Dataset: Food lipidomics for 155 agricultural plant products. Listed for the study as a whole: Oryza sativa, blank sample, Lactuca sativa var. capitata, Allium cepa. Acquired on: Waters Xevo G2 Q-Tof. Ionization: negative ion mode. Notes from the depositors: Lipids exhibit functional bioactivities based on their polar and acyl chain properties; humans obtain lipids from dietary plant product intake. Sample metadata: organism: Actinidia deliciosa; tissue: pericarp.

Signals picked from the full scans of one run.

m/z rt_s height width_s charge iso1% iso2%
138.019 560 3.4e2 2 - - -
255.828 561 2.5e2 4 - - -
867.815 561 2.2e2 4 - - -
115.005 561 2.6e2 2 - - -
693.455 561 1.8e2 2 - - -
255.822 561 1.5e2 3 - - -
219.845 561 3.4e2 4 - - -
130.043 561 2.4e2 2 - - -
139.005 561 1.8e2 2 - - -
649.055 561 1.4e2 2 - - -
106.036 562 3.0e2 2 - - -
121.042 562 2.8e2 2 - - -
671.459 562 2.7e2 3 - - -
182.859 562 1.6e2 2 - - -
146.964 562 4.9e2 2 - - -
693.435 562 2.5e2 3 - - -
187.938 563 1.3e2 2 - - -
221.845 563 3.3e2 5 - - -
123.055 563 2.4e2 2 - - -
133.014 563 2.4e2 3 - - -
120.057 563 1.1e2 3 - - -
669.435 563 2.1e2 2 - - -
101.936 563 2.0e2 7 - - -
146.883 564 2.8e2 2 - - -
111.016 564 1.2e2 3 - - -
191.021 564 4.7e2 1 - - -
197.803 564 3.5e2 2 - - -
796.766 564 2.1e2 1 - - -
698.478 564 1.9e2 2 - - -
127.053 564 1.9e2 3 - - -
142.883 564 3.3e2 3 - - -
691.436 564 2.1e2 4 - - -
106.044 564 1.5e2 3 - - -
148.051 565 1.6e2 4 - - -
133.011 565 1.5e2 2 - - -
134.897 565 2.5e2 3 - - -
197.810 565 5.5e2 3 - - -
101.932 565 2.5e2 3 - - -
226.897 565 1.6e2 2 - - -
322.711 565 2.1e2 4 - - -
695.474 566 3.6e2 2 - - -
322.718 566 3.8e2 3 - - -
245.951 566 3.7e2 1 - - -
107.024 566 2.6e2 2 - - -
160.895 566 1.2e2 2 - - -
691.425 566 1.1e2 2 - - -
144.882 567 4.7e2 6 - - -
138.020 567 2.6e2 2 - - -
987.859 567 3.2e2 2 - - -
159.977 567 3.1e2 3 - - -
243.951 567 4.1e2 1 - - -
157.930 567 1.2e2 2 - - -
669.452 568 2.8e2 3 - - -
191.018 568 4.6e2 3 - - -
1033.870 568 4.3e2 4 - - -
123.054 568 3.4e2 2 - - -
1033.852 568 4.2e2 4 - - -
146.963 568 2.1e2 3 - - -
243.898 568 1.6e2 3 - - -
693.455 568 3.0e2 3 - - -
182.841 568 1.3e2 2 - - -
823.806 569 1.3e2 2 - - -
695.461 569 5.0e2 3 - - -
320.717 569 3.2e2 6 - - -
670.448 569 2.6e2 3 - - -
823.780 569 1.5e2 2 - - -
127.049 569 1.4e2 2 - - -
1035.863 570 2.2e2 3 - - -
223.845 570 1.4e2 1 - - -
219.844 570 4.0e2 2 - - -
322.717 570 3.3e2 4 - - -
288.757 571 1.7e2 3 - - -
732.440 571 1.4e2 3 - - -
809.771 571 3.5e2 4 - - -
672.464 571 2.8e2 1 - - -
691.425 571 2.1e2 4 - - -
159.974 571 1.9e2 2 - - -
671.461 571 3.8e2 2 - - -
124.052 571 1.7e2 2 - - -
137.009 571 1.4e2 4 - - -
286.761 572 1.1e2 2 - - -
693.449 572 2.2e2 2 - - -
142.881 572 2.6e2 6 - - -
146.966 572 2.4e2 1 - - -
116.930 572 2.0e2 3 - - -
221.838 573 3.2e2 1 - - -
133.017 573 1.1e2 2 - - -
197.806 573 3.6e2 5 - - -
136.050 574 1.4e2 3 - - -
299.199 574 5.1e2 4 - - -
344.187 574 1.1e2 2 - - -
324.713 574 2.0e2 3 - - -
159.978 574 2.0e2 2 - - -
191.018 574 5.1e2 2 - - -
318.720 574 2.7e2 3 - - -
199.804 575 3.3e2 2 - - -
300.202 575 1.9e2 2 - - -
123.059 575 1.8e2 1 - - -
221.843 575 2.4e2 3 - - -
299.204 575 5.3e2 8 - - -
1004.865 575 3.4e2 3 - - -
697.484 575 3.2e2 4 - - -
160.892 575 2.0e2 1 - - -
162.843 575 1.8e2 2 - - -
320.719 576 3.2e2 3 - - -
243.954 576 2.0e2 3 - - -
111.011 576 1.2e2 2 - - -
344.195 577 1.4e2 2 - - -
106.040 577 2.2e2 1 - - -
134.036 577 2.2e2 3 - - -
693.447 577 3.0e2 3 - - -
101.936 577 2.4e2 1 - - -
188.944 577 1.5e2 2 - - -
697.469 577 1.5e2 3 - - -
119.945 577 1.0e2 5 - - -
144.877 577 3.9e2 2 - - -
123.055 578 1.9e2 2 - - -
148.052 578 1.5e2 3 - - -
139.007 578 1.4e2 2 - - -
669.447 578 3.1e2 1 1 61 -
221.839 578 2.2e2 3 - - -
195.810 578 3.6e2 5 - - -
669.463 579 2.4e2 2 - - -
130.042 579 1.6e2 3 - - -
197.811 579 4.3e2 3 - - -
671.469 579 2.1e2 2 - - -
142.886 580 2.8e2 2 - - -
148.054 580 1.6e2 2 - - -
300.208 580 3.1e2 2 - - -
320.716 580 3.2e2 2 - - -
695.465 580 3.1e2 2 - - -
134.036 580 1.6e2 3 - - -
1215.998 580 1.3e2 2 - - -
133.013 580 5.0e2 1 - - -
191.021 580 3.8e2 1 - - -
261.889 580 1.6e2 2 - - -
671.456 581 2.1e2 2 - - -
485.280 581 2.0e2 4 - - -
142.882 581 2.4e2 2 - - -
146.880 581 1.5e2 3 - - -
121.039 581 1.3e2 4 - - -
200.858 581 1.1e2 1 - - -
195.817 582 5.0e2 2 - - -
136.055 582 1.7e2 2 - - -
111.006 582 3.5e2 2 - - -
1002.842 582 4.4e2 2 - - -
191.018 582 3.3e2 2 - - -
160.889 582 1.2e2 5 - - -
669.454 582 3.6e2 4 - - -
671.477 582 2.6e2 2 - - -
101.933 582 2.2e2 1 - - -
122.038 582 1.5e2 4 - - -
137.034 583 2.3e2 3 - - -
133.017 583 2.0e2 3 - - -
245.945 583 1.3e2 3 - - -
219.847 583 4.3e2 2 - - -
197.806 584 3.5e2 3 - - -
142.879 584 2.1e2 3 - - -
111.009 584 1.8e2 6 - - -
107.024 584 1.4e2 3 - - -
670.454 584 1.4e2 4 - - -
672.478 585 2.2e2 2 - - -
324.713 585 1.5e2 2 - - -
320.719 585 2.7e2 3 - - -
133.014 585 2.8e2 1 - - -
191.017 586 3.2e2 3 - - -
695.467 586 2.7e2 3 - - -
159.976 586 1.7e2 4 - - -
156.900 586 1.1e2 2 - - -
101.936 586 2.5e2 2 - - -
282.918 586 1.0e2 2 - - -
127.051 586 1.2e2 3 - - -
146.965 587 3.2e2 4 - - -
344.190 587 1.3e2 2 - - -
204.935 587 1.2e2 2 - - -
197.803 588 3.6e2 2 - - -
191.022 588 3.2e2 2 - - -
199.805 588 2.1e2 3 - - -
255.824 588 1.8e2 2 - - -
109.035 588 4.7e2 2 - - -
243.900 588 1.9e2 2 - - -
219.844 588 5.2e2 2 - - -
144.880 588 3.9e2 9 - - -
142.883 588 2.9e2 2 - - -
157.933 589 3.4e2 1 - - -
432.624 589 1.7e2 2 - - -
672.473 589 1.7e2 3 - - -
691.423 589 1.7e2 2 - - -
191.017 589 5.0e2 2 - - -
671.460 589 2.1e2 2 - - -
123.053 589 4.1e2 2 - - -
157.050 589 1.6e2 4 - - -
669.449 590 3.0e2 2 - - -
320.722 590 5.7e2 4 - - -
318.715 590 1.1e2 3 - - -
119.025 590 2.2e2 2 - - -
139.008 590 1.7e2 2 - - -
322.711 591 4.5e2 2 - - -
146.969 591 4.4e2 3 - - -
109.040 591 5.7e2 3 - - -
